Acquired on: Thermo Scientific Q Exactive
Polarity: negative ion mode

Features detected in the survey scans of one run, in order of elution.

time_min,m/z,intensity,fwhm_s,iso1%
8.80,158.082,3.6e4,135,-
8.81,140.963,3.5e5,10,5
8.81,136.863,3.1e5,66,-
8.81,224.803,3.1e5,68,-
8.81,123.858,1.4e5,6,-
8.81,125.855,1.0e5,6,-
8.81,203.023,6.4e4,53,-
8.81,118.993,4.6e4,19,-
8.82,182.922,9.0e4,5,-
8.85,138.860,6.6e4,48,-
8.85,613.140,6.3e4,7,29
8.86,141.070,3.4e5,5,-
8.86,184.919,4.4e4,15,-
8.86,217.108,3.6e4,36,-
8.87,180.924,3.1e5,16,-
8.87,182.921,9.8e4,5,-
8.87,119.077,4.5e4,27,-
8.88,323.029,7.8e4,11,-
8.88,156.912,6.0e4,16,-
8.88,256.996,4.8e4,34,-
8.89,92.025,8.1e4,56,-
8.90,174.992,2.9e5,59,-
8.90,217.836,1.7e5,99,-
8.90,240.876,4.3e4,23,-
8.91,85.029,2.7e5,12,-
8.91,111.009,1.4e5,8,-
8.91,204.971,1.3e5,25,-
8.91,83.001,3.7e4,11,-
8.92,105.955,2.6e5,52,-
8.92,182.922,8.0e4,9,-
8.92,249.840,5.8e4,22,-
8.92,181.917,4.2e4,18,-
8.93,173.956,3.6e5,96,-
8.93,125.855,9.1e4,13,-
8.93,122.025,4.8e4,38,-
8.94,245.845,1.9e5,42,-
8.94,247.843,1.8e5,42,-
8.94,587.029,9.4e4,6,-
8.94,179.919,8.7e4,20,-
8.94,571.068,4.4e4,5,-
8.95,123.946,1.2e5,7,-
8.95,162.960,9.5e4,45,-
8.96,140.964,3.1e5,10,-
8.96,123.858,1.0e5,13,-
8.96,125.945,8.1e4,12,-
8.97,215.838,3.8e5,179,-
8.97,236.879,2.0e5,24,-
8.97,238.877,1.7e5,26,-
8.99,140.963,2.5e5,3,-
8.99,123.947,7.4e4,11,-
8.99,132.982,5.5e4,54,-
9.00,165.019,2.2e5,11,-
9.00,100.926,1.1e5,25,-
9.00,144.916,9.2e4,25,-
9.00,97.931,5.1e4,24,-
9.00,172.958,3.7e4,99,-
9.01,187.905,1.1e5,22,-
9.01,121.032,6.7e4,2,-
9.02,205.072,1.1e5,12,-
9.03,203.056,7.1e4,38,-
9.03,141.921,4.3e4,23,-
9.04,175.061,1.2e5,64,-
9.04,173.045,1.1e5,171,-
9.05,161.046,2.7e5,11,6
9.05,121.032,7.2e4,20,-
9.07,136.892,1.5e5,15,-
9.07,189.040,7.1e4,31,-
9.07,236.953,3.6e4,19,-
9.08,140.963,2.3e5,5,-
9.08,96.976,1.3e5,23,-
9.08,297.107,6.4e4,7,-
9.08,156.945,6.0e4,17,-
9.08,162.931,4.7e4,12,-
9.08,118.994,4.5e4,25,-
9.09,131.035,2.8e5,12,6
9.09,115.004,2.3e5,14,-
9.09,194.906,1.6e5,19,-
9.09,114.934,1.3e5,20,-
9.09,191.056,8.0e4,22,-
9.09,135.895,5.4e4,13,-
9.10,117.929,2.8e5,20,7
9.10,98.972,1.8e5,13,-
9.10,304.061,5.4e4,7,-
9.10,142.925,4.9e4,15,-
9.12,123.027,1.8e5,23,-
9.12,161.936,8.7e4,18,-
9.12,118.927,7.9e4,17,-
9.12,115.921,6.1e4,14,-
9.13,159.939,3.2e5,18,-
9.13,161.914,6.3e4,17,-
9.13,118.924,3.7e4,12,-
9.14,162.893,4.6e4,37,-
9.15,175.025,9.4e4,25,-
9.15,121.032,7.1e4,17,-
9.15,177.040,6.6e4,20,-
9.15,205.035,5.9e4,14,-
9.15,122.031,4.4e4,22,-
9.16,171.911,5.7e4,20,-
9.17,125.855,5.4e4,10,-
9.18,119.077,3.8e4,20,-
